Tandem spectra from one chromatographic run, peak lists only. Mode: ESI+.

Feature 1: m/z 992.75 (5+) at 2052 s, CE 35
666.13(397)
700.76(489)
755.95(262)
820.93(396)
821.62(259)
944.63(239)
948.99(468)
1048.36(999)
1064.46(294)
1104.88(514)
1139.06(358)
1144.98(286)
1236.02(939)
1273.76(286)

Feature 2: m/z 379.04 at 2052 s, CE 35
309.99(287)
310.97(999)

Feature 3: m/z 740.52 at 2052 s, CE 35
599.39(999)

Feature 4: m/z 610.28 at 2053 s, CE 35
195.18(167)
196.18(51)
236.22(78)
365.17(62)
366.21(140)
368.39(62)
369.19(114)
397.27(523)
398.22(999)
436.23(68)
437.24(142)
448.27(525)
449.20(964)
578.22(287)

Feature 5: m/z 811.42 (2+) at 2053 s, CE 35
666.12(106)
666.92(38)
679.81(80)
680.44(328)
722.78(103)
728.05(52)
736.91(999)
788.41(157)
793.62(80)
1066.42(47)
1164.55(81)
1165.48(122)
1166.54(36)
1222.50(64)

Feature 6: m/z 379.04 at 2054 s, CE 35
309.99(300)
310.99(999)

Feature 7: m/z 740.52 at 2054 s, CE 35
599.42(999)

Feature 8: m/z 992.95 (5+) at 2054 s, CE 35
699.39(355)
700.57(612)
764.81(652)
829.94(512)
830.99(320)
934.09(339)
944.56(360)
949.21(999)
1048.18(565)
1104.63(334)
1105.27(545)
1207.41(471)
1274.22(406)
1377.07(502)

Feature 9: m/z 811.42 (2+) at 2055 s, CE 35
666.18(81)
680.24(411)
680.94(104)
722.80(98)
727.78(38)
736.92(999)
788.58(171)
793.27(37)
793.91(52)
1066.56(54)
1164.64(83)
1165.57(141)
1221.80(32)
1222.55(45)

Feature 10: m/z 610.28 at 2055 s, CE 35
195.20(146)
196.25(68)
236.31(89)
365.24(80)
366.28(115)
368.24(71)
369.27(112)
397.22(414)
398.21(938)
436.31(78)
437.14(155)
448.20(431)
449.31(999)
578.24(473)

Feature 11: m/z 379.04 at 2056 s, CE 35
310.00(278)
310.98(999)

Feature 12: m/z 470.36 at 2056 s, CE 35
245.28(261)
276.09(145)
280.56(181)
282.02(436)
298.01(150)
298.92(280)
308.19(254)
371.10(246)
389.80(801)
415.85(207)
425.09(224)
429.23(999)
439.08(229)
452.27(618)

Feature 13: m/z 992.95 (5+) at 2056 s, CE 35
666.19(410)
700.68(402)
764.70(746)
821.15(464)
849.52(449)
934.34(483)
1048.04(483)
1048.73(368)
1064.88(473)
1104.76(999)
1107.41(949)
1145.06(392)
1187.31(381)
1235.75(452)

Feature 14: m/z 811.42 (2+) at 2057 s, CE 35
666.44(225)
679.82(136)
680.49(598)
722.90(136)
736.79(999)
737.48(307)
788.33(161)
789.02(84)
793.16(79)
794.12(83)
995.46(58)
1164.65(100)
1165.61(231)
1222.64(81)

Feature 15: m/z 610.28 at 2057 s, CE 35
195.17(171)
236.22(77)
365.23(128)
366.24(90)
368.22(103)
397.25(855)
398.25(635)
436.22(131)
437.16(70)
448.21(999)
449.25(639)
577.23(180)
578.27(221)
592.21(57)

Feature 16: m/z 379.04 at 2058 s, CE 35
309.98(300)
310.93(999)

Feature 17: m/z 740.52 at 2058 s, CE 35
599.38(999)

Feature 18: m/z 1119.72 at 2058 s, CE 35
921.30(784)
928.24(938)
956.31(897)
1065.25(999)
1101.67(446)

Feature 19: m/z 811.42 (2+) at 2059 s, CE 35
666.12(158)
680.18(679)
680.98(175)
722.86(223)
727.87(87)
736.69(999)
737.39(391)
788.27(210)
793.55(128)
1066.50(82)
1164.53(139)
1165.52(201)
1166.59(72)
1222.52(115)

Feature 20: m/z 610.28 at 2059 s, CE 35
195.11(166)
236.14(90)
365.20(83)
366.24(97)
368.19(88)
369.19(81)
397.22(577)
398.25(893)
436.17(92)
437.18(82)
448.23(639)
449.22(999)
577.25(70)
578.35(322)

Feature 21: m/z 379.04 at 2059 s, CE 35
309.99(310)
310.95(999)

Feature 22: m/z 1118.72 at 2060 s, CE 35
486.28(116)
683.41(165)
792.74(69)
794.24(196)
795.38(999)
957.80(415)
1029.91(392)
1052.36(711)
1101.96(203)

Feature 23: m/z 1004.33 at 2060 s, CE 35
680.38(387)
722.72(999)
855.45(441)
866.42(639)
930.42(272)
950.44(567)
955.59(400)
986.18(338)

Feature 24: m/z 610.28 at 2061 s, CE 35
195.20(133)
196.22(59)
236.18(70)
365.20(61)
366.31(150)
368.33(73)
369.21(94)
397.24(665)
398.22(999)
436.18(89)
437.13(137)
448.26(797)
449.18(908)
578.19(362)

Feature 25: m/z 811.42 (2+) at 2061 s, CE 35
666.45(127)
680.21(575)
680.96(165)
722.77(115)
728.02(100)
736.73(999)
737.43(384)
788.32(170)
793.62(121)
1066.44(79)
1164.67(125)
1165.55(176)
1166.58(71)
1222.51(87)

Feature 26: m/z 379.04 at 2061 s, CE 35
310.06(405)
310.96(999)

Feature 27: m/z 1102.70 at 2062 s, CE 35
339.26(135)
485.14(250)
486.34(198)
514.14(100)
608.30(162)
647.35(242)
648.29(470)
665.24(793)
666.28(999)
892.25(154)
892.98(103)
971.43(116)
1044.39(288)
1084.57(515)

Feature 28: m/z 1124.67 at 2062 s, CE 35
995.57(63)
1038.56(41)
1065.97(186)
1066.62(999)
1096.50(39)
1106.60(272)

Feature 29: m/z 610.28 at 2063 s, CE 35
195.13(187)
196.21(70)
236.23(91)
365.18(77)
366.19(111)
368.17(62)
369.27(100)
397.16(639)
398.20(981)
436.17(71)
437.21(109)
448.17(570)
449.20(999)
578.14(435)

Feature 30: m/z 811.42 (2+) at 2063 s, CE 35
665.98(76)
666.62(162)
680.21(520)
680.94(107)
722.75(166)
736.76(999)
737.39(269)
788.28(157)
788.88(105)
793.64(140)
1066.48(70)
1164.63(79)
1165.52(173)
1222.52(69)

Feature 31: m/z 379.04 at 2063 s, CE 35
310.00(307)
310.96(999)

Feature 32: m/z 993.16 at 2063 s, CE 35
665.90(328)
698.87(172)
700.42(516)
736.65(333)
764.80(999)
879.00(199)
892.58(210)
911.71(456)
912.40(185)
918.18(346)
934.84(218)
935.53(365)
944.84(410)
949.63(451)

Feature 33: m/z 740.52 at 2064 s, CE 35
599.37(999)

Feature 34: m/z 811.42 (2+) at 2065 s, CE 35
666.34(157)
680.21(480)
681.02(172)
722.83(118)
736.27(98)
736.90(999)
737.90(57)
788.41(217)
793.58(84)
1066.51(76)
1164.47(68)
1165.45(171)
1166.60(55)
1222.57(72)

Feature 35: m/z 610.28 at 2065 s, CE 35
195.10(140)
236.22(82)
365.23(93)
366.19(121)
368.34(83)
369.33(78)
397.24(628)
398.25(923)
436.15(86)
437.22(95)
448.24(597)
449.24(999)
578.39(299)
592.13(72)

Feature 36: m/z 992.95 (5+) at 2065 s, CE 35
755.93(428)
764.54(422)
821.08(749)
934.85(441)
949.24(608)
1048.13(632)
1064.82(510)
1104.41(517)
1105.23(999)
1107.15(271)
1144.89(505)
1236.20(449)
1274.30(445)
1376.26(472)

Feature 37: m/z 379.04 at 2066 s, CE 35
310.00(298)
311.04(999)

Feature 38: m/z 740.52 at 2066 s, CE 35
599.44(999)

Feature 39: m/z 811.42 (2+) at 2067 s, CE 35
666.18(162)
680.26(465)
681.00(163)
722.79(122)
723.46(61)
736.78(999)
737.46(299)
788.47(183)
793.97(99)
1066.47(65)
1164.67(97)
1165.54(156)
1166.66(61)
1222.53(74)

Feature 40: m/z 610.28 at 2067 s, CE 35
195.11(175)
236.16(73)
365.18(107)
366.19(92)
368.10(121)
369.28(59)
397.21(952)
398.25(554)
436.17(123)
437.27(76)
448.21(999)
449.21(554)
577.26(177)
578.26(218)

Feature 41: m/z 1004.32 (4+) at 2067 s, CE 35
482.22(90)
893.59(207)
932.48(829)
951.26(807)
956.62(62)
960.99(183)
984.43(338)
988.70(441)
1219.56(999)
1404.02(338)
1521.71(76)

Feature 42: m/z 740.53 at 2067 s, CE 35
599.42(999)

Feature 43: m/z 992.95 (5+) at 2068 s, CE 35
700.46(498)
764.99(618)
830.70(317)
944.87(638)
949.08(336)
949.75(445)
1048.27(766)
1105.31(999)
1107.52(552)
1145.29(432)
1236.80(367)
1273.73(472)
1274.51(375)
1376.89(640)

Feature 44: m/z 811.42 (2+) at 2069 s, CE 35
666.47(170)
680.39(683)
722.78(139)
723.41(47)
736.78(999)
737.46(356)
788.48(223)
793.63(113)
995.41(46)
1066.48(73)
1164.42(99)
1165.52(204)
1166.65(51)
1222.61(99)

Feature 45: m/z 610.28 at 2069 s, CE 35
195.18(192)
236.14(109)
365.19(106)
366.18(138)
368.19(101)
369.17(95)
397.20(806)
398.24(999)
436.14(124)
437.16(116)
448.16(798)
449.19(989)
577.22(99)
578.27(409)

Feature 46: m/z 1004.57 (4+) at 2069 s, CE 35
627.24(909)
745.14(444)
768.78(760)
809.00(354)
897.45(656)
935.02(999)
958.70(396)
985.47(474)
1064.84(464)
1124.45(481)
1142.06(805)
1163.25(792)
1171.74(418)
1291.89(388)

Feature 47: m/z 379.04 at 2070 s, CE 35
309.99(306)
310.99(999)

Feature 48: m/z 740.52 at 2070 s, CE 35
599.40(999)

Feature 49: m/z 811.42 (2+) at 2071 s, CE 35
666.41(122)
680.20(427)
680.83(126)
722.71(97)
723.45(52)
728.06(66)
736.90(999)
737.93(37)
788.42(181)
793.50(104)
1066.38(54)
1164.51(67)
1165.52(185)
1222.56(62)

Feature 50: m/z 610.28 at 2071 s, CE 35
195.14(171)
236.26(80)
365.19(93)
366.24(124)
368.31(89)
369.36(94)
397.20(613)
398.24(926)
436.13(98)
437.15(123)
448.25(683)
449.25(999)
577.29(71)
578.26(296)

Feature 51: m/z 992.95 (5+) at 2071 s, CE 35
665.99(361)
700.94(343)
755.90(449)
764.43(346)
877.57(288)
918.02(546)
945.05(409)
949.18(476)
1064.72(418)
1104.84(999)
1107.37(953)
1236.23(353)
1273.83(502)
1376.32(742)

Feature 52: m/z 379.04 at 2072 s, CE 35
310.01(296)
310.97(999)

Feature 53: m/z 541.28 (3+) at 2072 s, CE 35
491.35(109)
497.85(61)
509.63(79)
525.68(43)
680.03(61)
736.49(999)

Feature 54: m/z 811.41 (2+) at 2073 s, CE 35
666.19(123)
680.18(551)
680.94(125)
722.78(152)
736.67(999)
737.44(233)
788.27(186)
793.25(85)
794.05(52)
1164.55(103)
1165.56(145)
1166.56(54)
1221.59(55)
1222.57(73)

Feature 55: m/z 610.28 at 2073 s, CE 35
195.07(109)
196.20(51)
236.24(70)
366.28(119)
368.20(66)
369.25(79)
397.24(509)
398.33(999)
436.33(64)
437.26(110)
448.31(495)
449.24(920)
577.56(54)
578.29(276)

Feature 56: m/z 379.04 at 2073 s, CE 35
310.12(386)
311.03(999)

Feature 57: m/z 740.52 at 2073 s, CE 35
599.42(999)

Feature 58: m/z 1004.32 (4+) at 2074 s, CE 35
352.21(207)
620.95(184)
661.88(282)
717.17(999)
757.80(352)
792.40(390)
836.18(806)
868.83(313)
888.64(225)
904.88(716)
990.86(516)
1404.68(893)
1405.41(384)
1472.64(196)

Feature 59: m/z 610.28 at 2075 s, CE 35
195.14(197)
236.22(81)
365.26(102)
366.19(169)
368.19(104)
369.29(99)
397.20(751)
398.25(976)
436.24(97)
437.15(110)
448.19(754)
449.21(999)
577.32(79)
578.36(393)

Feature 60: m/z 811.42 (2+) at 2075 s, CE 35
666.34(209)
680.17(600)
680.91(156)
722.91(248)
736.71(999)
737.43(476)
788.55(268)
793.90(72)
1065.59(73)
1066.38(67)
1164.79(133)
1165.58(215)
1166.54(62)
1222.51(97)

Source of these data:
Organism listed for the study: Spinacia oleracea
MS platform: LTQ-FT (Thermo Fisher Scientific)
Run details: organism: Spinacia oleracea; tissue: leaf; cultivar: Nihon
Project: Comparison of leaf metabolites among spinach varieties
